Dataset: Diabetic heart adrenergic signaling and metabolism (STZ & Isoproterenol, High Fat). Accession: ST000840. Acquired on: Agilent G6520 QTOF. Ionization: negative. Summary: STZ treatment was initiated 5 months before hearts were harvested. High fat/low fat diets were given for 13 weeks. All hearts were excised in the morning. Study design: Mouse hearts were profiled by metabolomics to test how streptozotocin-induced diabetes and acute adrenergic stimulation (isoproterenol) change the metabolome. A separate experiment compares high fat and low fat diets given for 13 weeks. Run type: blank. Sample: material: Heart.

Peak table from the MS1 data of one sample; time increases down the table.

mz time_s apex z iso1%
510.002 509 1.7e3 - -
352.848 509 1.4e3 - -
862.758 509 1.4e3 - -
632.925 510 4.8e3 - -
566.875 510 3.8e3 - -
486.952 510 2.6e3 - -
552.840 510 2.6e3 - -
484.875 511 4.3e3 - -
338.842 511 1.9e3 - -
628.811 511 1.4e3 - -
224.923 512 3.7e3 - -
632.838 512 3.5e3 - -
282.960 512 2.9e3 - -
716.829 512 2.2e3 - -
540.884 512 2.1e3 - -
388.993 512 2.0e3 - -
247.975 512 1.8e3 - -
533.958 512 1.6e3 - -
528.797 513 1.7e3 - -
200.962 513 1.7e3 - -
752.749 513 1.5e3 - -
183.953 513 1.4e3 - -
322.953 514 3.5e3 - -
404.953 514 3.1e3 - -
608.798 514 2.3e3 - -
566.954 514 2.0e3 - -
494.872 514 1.9e3 - -
869.596 514 1.5e3 - -
854.743 514 1.5e3 - -
614.937 515 5.2e3 - -
462.915 515 2.1e3 - -
704.843 515 2.0e3 - -
387.932 515 1.9e3 - -
798.780 515 1.7e3 - -
748.755 515 1.7e3 - -
492.805 515 1.4e3 - -
568.867 516 2.7e3 - -
730.808 516 1.9e3 - -
556.920 517 2.9e3 - -
502.921 517 2.7e3 - -
696.954 517 2.2e3 - -
820.579 517 2.1e3 - -
117.969 517 1.7e3 - -
610.958 517 1.6e3 - -
728.763 517 1.5e3 - -
868.574 518 2.3e3 1 81
309.066 518 1.6e3 - -
405.135 518 1.6e3 - -
566.874 519 3.4e3 - -
504.836 519 2.4e3 - -
236.009 519 2.4e3 - -
668.803 519 2.0e3 - -
405.068 519 1.9e3 - -
750.746 519 1.6e3 - -
698.808 519 1.6e3 - -
542.912 519 1.6e3 - -
644.778 519 1.6e3 - -
716.914 519 1.5e3 - -
230.053 520 3.2e3 - -
486.873 520 2.8e3 - -
982.557 520 1.8e3 - -
706.769 520 1.7e3 - -
412.884 520 1.5e3 - -
177.997 520 1.5e3 - -
412.970 520 1.4e3 - -
528.879 521 3.7e3 - -
552.924 521 3.1e3 - -
257.062 521 3.1e3 - -
474.925 521 2.7e3 - -
584.917 521 2.2e3 - -
566.773 521 1.7e3 - -
740.777 521 1.6e3 - -
446.801 521 1.4e3 - -
131.976 522 3.5e3 - -
709.918 522 2.0e3 - -
674.798 522 1.7e3 - -
277.060 522 1.5e3 - -
776.722 522 1.4e3 - -
156.019 523 4.6e3 - -
468.844 523 2.7e3 - -
610.785 523 2.4e3 - -
526.799 523 2.1e3 - -
692.806 523 1.9e3 - -
666.794 523 1.8e3 - -
844.583 523 1.7e3 - -
413.033 523 1.7e3 - -
586.914 523 1.7e3 - -
762.923 523 1.6e3 - -
460.914 524 2.9e3 - -
624.795 524 2.2e3 - -
335.021 524 2.2e3 - -
900.575 524 1.9e3 1 66
542.905 524 1.9e3 - -
634.916 524 1.9e3 - -
420.922 525 3.5e3 - -
270.940 525 2.8e3 - -
510.898 525 2.5e3 - -
690.819 525 2.2e3 - -
215.054 525 2.1e3 - -
738.835 525 2.1e3 - -
626.801 525 2.0e3 - -
983.961 525 1.8e3 - -
445.968 525 1.4e3 - -
819.570 526 3.5e3 - -
550.843 526 3.2e3 - -
250.956 526 2.4e3 - -
668.777 526 1.8e3 - -
716.792 526 1.8e3 - -
309.063 526 1.4e3 - -
1064.530 526 1.4e3 - -
402.874 527 3.2e3 - -
357.000 527 2.8e3 - -
552.829 527 2.3e3 - -
544.822 527 2.1e3 - -
592.870 527 2.1e3 - -
670.750 527 1.6e3 - -
388.842 527 1.5e3 - -
176.002 528 3.7e3 - -
542.823 528 2.1e3 - -
522.978 528 1.6e3 - -
876.561 528 1.4e3 1 87
821.568 528 1.4e3 - -
656.868 529 2.9e3 - -
504.918 529 2.2e3 - -
586.828 529 2.0e3 - -
396.880 529 1.8e3 - -
870.582 529 1.7e3 - -
764.729 529 1.4e3 - -
205.001 530 2.2e3 - -
215.058 530 2.2e3 - -
499.016 530 1.7e3 - -
480.879 530 1.4e3 - -
742.681 530 1.4e3 - -
216.058 531 5.1e3 - -
574.887 531 3.7e3 - -
608.880 531 2.7e3 - -
528.797 531 2.1e3 - -
650.807 531 1.8e3 - -
732.762 531 1.6e3 - -
602.765 531 1.6e3 - -
306.988 531 1.6e3 - -
400.855 531 1.5e3 - -
247.972 531 1.4e3 - -
1112.953 531 1.4e3 - -
364.880 532 4.4e3 - -
446.880 532 3.6e3 - -
386.844 532 2.2e3 - -
440.980 532 2.1e3 - -
528.716 532 1.8e3 - -
982.530 532 1.7e3 - -
730.870 532 1.4e3 - -
338.922 533 4.7e3 - -
417.017 533 2.6e3 - -
404.872 533 2.0e3 - -
438.863 533 1.8e3 - -
776.686 533 1.5e3 - -
652.767 533 1.5e3 - -
177.997 533 1.4e3 - -
486.865 534 2.8e3 - -
610.874 534 2.0e3 - -
438.999 534 1.7e3 - -
901.566 534 1.6e3 - -
882.594 534 1.5e3 - -
478.883 534 1.4e3 - -
560.877 534 1.4e3 - -
544.827 535 2.2e3 - -
718.698 535 1.6e3 - -
834.637 535 1.4e3 - -
944.539 535 1.4e3 - -
444.884 536 5.0e3 - -
270.954 536 3.2e3 - -
710.731 536 1.5e3 - -
502.838 537 2.9e3 - -
358.980 537 2.2e3 - -
796.537 537 2.1e3 - -
870.570 537 1.8e3 - -
474.969 537 1.8e3 - -
388.989 537 1.8e3 - -
922.539 537 1.6e3 - -
380.954 537 1.5e3 - -
562.874 537 1.5e3 - -
926.515 537 1.5e3 - -
684.722 537 1.5e3 - -
902.555 537 1.4e3 - -
275.000 538 4.8e3 - -
532.944 538 4.0e3 - -
868.578 538 2.7e3 - -
900.561 538 1.9e3 - -
428.905 538 1.9e3 - -
253.016 538 1.8e3 - -
592.902 538 1.7e3 - -
436.854 538 1.5e3 - -
506.830 538 1.5e3 - -
821.566 538 1.5e3 - -
340.918 539 3.6e3 - -
504.834 539 2.9e3 - -
470.840 539 2.3e3 - -
498.909 539 2.1e3 - -
612.757 539 1.7e3 - -
508.750 539 1.5e3 - -
256.920 540 2.8e3 - -
422.919 540 2.7e3 - -
335.017 540 2.4e3 - -
544.810 540 1.9e3 - -
858.556 540 1.9e3 - -
682.670 540 1.8e3 - -
658.738 540 1.6e3 - -
296.913 541 4.6e3 - -
380.907 541 2.5e3 - -
87.003 541 1.9e3 - -
128.030 541 1.9e3 - -
368.870 541 1.8e3 - -
478.793 541 1.6e3 - -
480.871 541 1.5e3 - -
388.843 541 1.4e3 - -
846.565 542 2.0e3 - -
708.739 542 1.7e3 - -
848.576 542 1.6e3 - -
898.552 542 1.5e3 - -
722.675 542 1.5e3 - -
868.562 543 2.9e3 - -
462.827 543 2.3e3 - -
644.633 543 1.9e3 - -
740.635 543 1.8e3 - -
792.585 543 1.7e3 - -
310.972 543 1.7e3 - -
448.869 543 1.6e3 - -
486.868 544 2.9e3 - -
332.956 544 2.7e3 - -
320.875 544 2.7e3 - -
528.709 544 2.3e3 - -
584.837 544 1.8e3 - -
660.714 544 1.8e3 - -
858.534 544 1.7e3 - -
426.831 544 1.7e3 - -
845.551 544 1.7e3 - -
504.755 544 1.6e3 - -
414.740 544 1.6e3 - -
576.880 544 1.6e3 - -
478.878 544 1.6e3 - -
904.538 544 1.5e3 - -
470.753 544 1.5e3 - -
392.970 545 2.3e3 - -
414.957 545 1.9e3 - -
586.749 545 1.9e3 - -
604.763 545 1.8e3 - -
308.912 545 1.7e3 - -
788.607 545 1.6e3 - -
742.632 545 1.5e3 - -
950.533 545 1.5e3 - -
192.995 546 5.8e3 - -
282.880 546 4.4e3 - -
392.910 546 2.5e3 - -
422.835 546 2.4e3 - -
178.041 546 2.2e3 - -
274.909 546 1.9e3 - -
752.584 546 1.8e3 - -
900.543 546 1.8e3 - -
974.464 546 1.4e3 - -
580.660 546 1.4e3 - -
922.516 546 1.4e3 - -
378.913 547 3.4e3 - -
820.559 547 2.9e3 - -
314.879 547 2.7e3 - -
460.828 547 2.5e3 - -
328.887 547 2.5e3 - -
316.874 547 2.3e3 - -
306.839 547 2.0e3 - -
604.750 547 1.9e3 - -
526.719 547 1.9e3 - -
730.664 547 1.7e3 - -
710.682 547 1.4e3 - -
89.019 548 6.1e3 - -
876.515 548 2.0e3 - -
552.840 548 1.9e3 - -
414.746 548 1.8e3 - -
484.787 548 1.8e3 - -
856.553 548 1.7e3 - -
916.504 548 1.7e3 - -
516.768 548 1.6e3 - -
964.477 548 1.4e3 - -
221.001 549 4.3e3 - -
792.560 549 2.1e3 - -
662.709 549 2.1e3 - -
894.543 549 1.9e3 - -
258.914 549 1.8e3 - -
508.747 549 1.8e3 - -
870.526 549 1.7e3 - -
342.907 549 1.7e3 - -
436.849 549 1.6e3 - -
652.684 549 1.5e3 - -
640.624 549 1.5e3 - -
338.840 550 3.6e3 - -
131.075 550 3.6e3 - -
416.938 550 2.8e3 - -
334.941 550 2.6e3 - -
480.791 550 2.1e3 - -
368.869 550 2.0e3 - -
808.567 550 1.9e3 - -
798.573 550 1.7e3 - -
728.664 550 1.6e3 - -
806.544 550 1.6e3 - -
904.526 550 1.5e3 - -
614.779 550 1.5e3 - -
167.035 551 5.5e3 - -
390.912 551 1.8e3 - -
614.703 551 1.8e3 - -
528.793 551 1.8e3 - -
778.621 551 1.5e3 - -
938.461 551 1.4e3 - -
738.633 551 1.4e3 - -
926.487 551 1.4e3 - -
532.958 552 2.9e3 - -
868.547 552 2.6e3 - -
540.667 552 2.5e3 - -
486.854 552 2.4e3 - -
562.787 552 2.1e3 - -
342.831 552 2.1e3 - -
508.825 552 2.0e3 - -
702.584 552 1.9e3 - -
674.678 552 1.8e3 - -
718.671 552 1.7e3 - -
470.744 552 1.6e3 - -
574.721 552 1.5e3 - -
924.468 552 1.5e3 - -
340.837 553 3.2e3 - -
420.839 553 2.6e3 - -
530.675 553 2.1e3 - -
684.657 553 2.1e3 - -
208.945 553 2.0e3 - -
674.667 553 1.9e3 - -
396.881 553 1.7e3 - -
622.709 553 1.6e3 - -
392.903 554 2.5e3 - -
190.984 554 2.1e3 - -
584.676 554 1.9e3 - -
478.797 554 1.8e3 - -
446.798 554 1.8e3 - -
848.557 554 1.7e3 - -
366.872 554 1.5e3 - -
308.913 554 1.4e3 - -
480.869 554 1.4e3 - -
566.703 555 2.3e3 - -
180.917 555 2.3e3 - -
368.863 555 2.1e3 - -
232.990 555 2.1e3 - -
634.662 555 2.0e3 - -
438.846 555 2.0e3 - -
810.535 555 1.9e3 - -
400.862 555 1.8e3 - -
742.621 555 1.7e3 - -
740.617 555 1.7e3 - -
506.826 555 1.7e3 - -
468.761 555 1.5e3 - -
896.529 555 1.5e3 - -
854.510 555 1.5e3 - -
796.529 556 2.9e3 - -
566.871 556 1.9e3 - -
648.591 556 1.9e3 - -
522.700 556 1.9e3 - -
404.865 556 1.8e3 - -
694.624 556 1.7e3 - -
586.755 556 1.6e3 - -
800.568 556 1.6e3 - -
450.789 556 1.6e3 - -
552.833 556 1.6e3 - -
616.699 556 1.5e3 - -
552.746 556 1.5e3 - -
869.544 556 1.5e3 - -
506.748 556 1.5e3 - -
918.477 556 1.5e3 - -
802.548 556 1.4e3 - -
628.677 556 1.4e3 - -
250.956 557 3.9e3 - -
378.908 557 2.9e3 - -
636.642 557 2.4e3 - -
602.734 557 2.4e3 - -
518.706 557 2.2e3 - -
822.515 557 2.1e3 - -
764.523 557 2.0e3 - -
662.696 557 1.8e3 - -
680.676 557 1.8e3 - -
880.458 557 1.8e3 - -
894.530 557 1.7e3 - -
520.775 557 1.7e3 - -
496.791 557 1.6e3 - -
916.489 557 1.5e3 - -
892.495 557 1.4e3 - -
127.044 558 4.2e3 - -
586.670 558 2.9e3 - -
380.903 558 2.7e3 - -
224.990 558 2.6e3 - -
644.626 558 2.4e3 - -
670.657 558 2.0e3 - -
344.830 558 1.9e3 - -
696.603 558 1.8e3 - -
722.649 558 1.6e3 - -
205.004 559 3.0e3 - -
189.036 559 2.3e3 - -
554.746 559 2.1e3 - -
